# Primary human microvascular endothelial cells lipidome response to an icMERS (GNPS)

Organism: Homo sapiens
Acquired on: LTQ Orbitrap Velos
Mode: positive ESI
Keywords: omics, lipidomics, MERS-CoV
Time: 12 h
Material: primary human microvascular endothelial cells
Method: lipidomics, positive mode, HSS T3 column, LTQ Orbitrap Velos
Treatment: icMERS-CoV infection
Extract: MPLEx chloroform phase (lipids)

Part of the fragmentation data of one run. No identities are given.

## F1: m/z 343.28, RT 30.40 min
119.116 8
137.163 3
149.131 5
155.163 3
175.069 3
193.080 4
203.143 5
205.142 4
217.243 5
231.132 20
243.234 6
245.240 5
268.320 4
269.311 5
283.326 12
287.208 22
297.207 8
299.305 5
323.981 3
325.401 100
326.392 7
334.684 4

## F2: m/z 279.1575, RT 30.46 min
149.030 24
167.018 13
205.083 100

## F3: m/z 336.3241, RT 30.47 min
95.085 14
97.100 28
109.101 9
111.116 15
121.100 7
123.116 8
124.112 7
133.101 8
135.116 7
138.127 10
147.116 7
149.132 7
150.127 7
152.143 9
161.132 7
164.143 8
166.158 7
180.174 7
192.174 7
301.287 12
319.298 22
336.324 100

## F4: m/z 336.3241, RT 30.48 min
97.133 5
121.146 2
123.149 2
156.197 2
177.217 2
179.231 2
192.196 3
196.195 2
206.251 4
210.204 5
212.200 5
226.223 4
234.247 2
235.286 2
236.293 2
240.290 5
252.198 3
277.270 2
280.279 5
301.344 35
318.360 21
319.338 100

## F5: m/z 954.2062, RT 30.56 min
340.003 11
552.167 3
580.234 100
598.209 29
937.154 5

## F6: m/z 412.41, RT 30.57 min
171.045 6
189.067 4
245.231 3
298.312 4
301.115 100
329.279 3
339.360 2
349.381 4
356.322 13
357.311 11
366.392 3
371.425 2
376.431 4
394.359 34
395.335 62

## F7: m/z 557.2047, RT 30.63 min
183.185 16
340.042 11
369.173 3
417.416 2
426.658 4
442.297 3
443.300 4
485.394 3
494.486 3
497.270 6
499.370 6
500.441 4
501.291 16
512.312 3
513.386 3
522.545 4
523.520 3
538.345 9
539.674 66
540.287 100
548.428 5
549.184 3

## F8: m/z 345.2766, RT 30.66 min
121.028 2
149.059 2
165.163 1
173.095 5
177.090 1
187.111 1
201.127 38
209.153 1
219.137 4
243.173 2
289.098 4
345.277 100

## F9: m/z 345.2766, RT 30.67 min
149.162 4
173.111 6
177.205 3
187.141 2
201.140 100
205.221 4
217.162 4
219.137 14
233.154 7
243.240 7
251.161 12
289.122 10
327.283 14

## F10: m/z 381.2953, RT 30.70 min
97.093 4
111.141 7
123.091 19
137.101 7
151.099 9
165.184 7
179.171 5
191.237 4
193.205 5
219.225 4
237.244 5
239.274 5
265.219 5
279.283 4
293.220 4
321.345 5
325.225 26
335.385 13
345.329 21
353.320 5
363.305 100
364.407 5

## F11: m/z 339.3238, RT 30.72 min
81.071 7
95.079 11
109.146 10
121.114 3
123.142 9
135.082 4
137.086 7
151.147 4
163.193 6
193.241 4
195.121 3
225.207 5
241.219 3
247.207 5
265.265 5
279.263 3
281.219 3
283.348 12
303.332 39
309.308 6
321.337 100
322.346 6

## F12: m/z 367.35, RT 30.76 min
95.105 3
97.093 3
109.085 6
111.130 5
123.083 9
125.116 5
137.110 6
165.172 7
191.119 4
225.139 3
251.135 3
293.207 4
307.295 4
309.338 4
311.317 9
319.267 3
331.345 23
339.334 5
340.363 6
349.357 100
350.310 5
367.355 11

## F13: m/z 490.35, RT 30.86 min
273.107 2
329.253 3
378.208 3
433.413 8
434.278 41
455.321 3
472.546 17
473.375 100

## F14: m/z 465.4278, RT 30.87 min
95.085 57
97.100 34
109.101 100
111.080 29
111.116 35
121.101 28
123.116 79
125.132 13
135.116 15
137.095 23
137.132 42
139.111 25
140.143 10
149.132 22
151.148 55
163.147 28
165.163 16
177.163 21
191.179 17
205.194 13
429.408 10
447.418 64

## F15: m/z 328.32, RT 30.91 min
72.088 4
149.136 2
174.949 3
202.961 4
212.269 5
219.158 3
250.964 5
253.086 9
254.320 3
255.170 3
267.253 5
268.266 6
271.337 3
283.215 3
293.196 5
298.311 100
299.347 6
310.346 72
311.257 28

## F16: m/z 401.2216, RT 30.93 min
275.212 2
311.231 2
341.093 2
345.204 100
346.189 12
365.420 18
383.396 33
384.338 2

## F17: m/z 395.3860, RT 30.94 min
95.085 43
97.101 60
109.101 100
111.116 68
121.101 8
123.116 76
125.132 27
127.111 18
135.116 7
137.132 51
139.148 6
149.132 25
151.147 68
163.147 9
165.163 24
177.163 12
179.179 12
191.179 27
193.194 13
233.225 9
339.246 6
395.382 14

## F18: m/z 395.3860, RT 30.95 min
95.096 38
97.109 33
109.092 81
111.127 40
123.102 66
125.124 39
137.107 44
139.134 20
151.142 100
165.143 59
179.142 33
191.152 38
193.167 59
207.239 17
233.200 38
235.271 28
275.337 17
335.385 17
339.205 33
351.399 23
359.381 71
377.350 95

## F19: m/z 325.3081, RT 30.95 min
95.085 72
97.100 77
99.080 18
109.101 67
111.116 68
121.100 28
123.116 60
125.095 20
125.132 21
135.080 47
135.116 30
137.132 26
139.112 23
149.131 28
151.148 29
163.147 29
167.142 24
181.160 18
195.174 19
205.193 20
289.287 21
307.298 100

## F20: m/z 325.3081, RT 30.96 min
109.107 3
111.120 3
123.146 4
125.136 4
135.098 3
143.082 3
167.095 3
171.154 5
185.156 7
199.178 10
213.176 14
227.184 13
241.295 11
255.235 13
265.296 3
267.217 5
269.315 12
275.254 4
289.292 17
293.248 5
307.330 100
325.305 11

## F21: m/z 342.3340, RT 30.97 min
95.085 4
96.089 1
97.101 3
98.104 1
109.101 3
110.104 1
111.116 2
118.086 1
123.116 1
155.118 1
270.314 1
272.258 1
272.291 1
282.315 3
286.281 5
296.329 3
298.309 1
311.294 2
312.325 4
314.340 36
324.325 27
342.333 100

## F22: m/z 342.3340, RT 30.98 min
81.107 4
95.124 2
111.140 2
118.114 4
272.208 4
285.350 3
286.354 15
296.322 4
297.191 2
298.244 4
314.359 49
324.337 100
325.322 11

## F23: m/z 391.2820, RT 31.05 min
71.091 16
113.104 32
149.048 100
166.984 21
233.139 3
261.067 18
279.100 92
289.212 2
335.119 3
373.323 10

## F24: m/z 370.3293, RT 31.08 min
95.108 3
97.063 2
149.067 2
244.277 2
305.269 2
312.366 4
323.337 4
324.339 6
328.295 3
334.331 26
340.363 14
342.400 3
352.364 100
353.283 9

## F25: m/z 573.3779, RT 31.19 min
239.259 2
287.331 21
339.210 2
357.141 2
419.409 3
447.257 4
461.442 13
501.728 2
502.472 2
513.538 3
515.405 12
517.432 7
527.555 4
528.432 4
529.461 2
537.463 3
541.508 3
545.483 2
554.836 16
555.473 100
556.472 8
564.633 9

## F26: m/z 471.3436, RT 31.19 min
95.085 26
109.101 52
121.101 22
123.116 39
135.080 27
139.075 23
149.096 25
151.147 29
153.090 28
163.147 65
165.163 84
181.158 21
187.147 24
191.142 32
205.158 82
207.137 25
209.153 100
215.142 19
233.153 88
247.168 22
251.163 57
345.205 29

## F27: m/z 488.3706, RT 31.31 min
121.101 5
135.080 15
139.075 6
149.095 16
149.132 7
153.091 6
163.075 7
163.147 12
165.163 8
177.090 11
181.085 7
187.147 10
191.142 16
195.101 6
195.137 12
205.158 51
209.153 24
215.142 11
233.153 100
251.163 89
345.204 17
453.334 7

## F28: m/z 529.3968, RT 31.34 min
211.051 10
267.113 19
272.228 2
361.154 8
417.217 100
473.279 94

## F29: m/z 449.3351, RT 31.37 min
109.086 4
123.030 8
137.137 6
151.153 6
165.217 6
177.140 3
183.209 3
323.304 4
347.381 3
375.402 4
376.378 3
389.355 12
391.327 10
393.128 11
403.463 6
405.394 3
413.381 13
421.432 5
430.515 3
431.411 100
432.322 10
433.160 3

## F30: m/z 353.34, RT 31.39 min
95.085 19
97.100 22
107.085 7
109.101 36
111.116 21
121.100 8
123.116 26
125.096 12
125.132 7
135.117 8
137.132 13
139.111 5
149.132 20
151.148 19
163.147 7
165.163 5
167.142 6
177.164 5
191.179 11
317.318 8
335.331 9
353.338 100
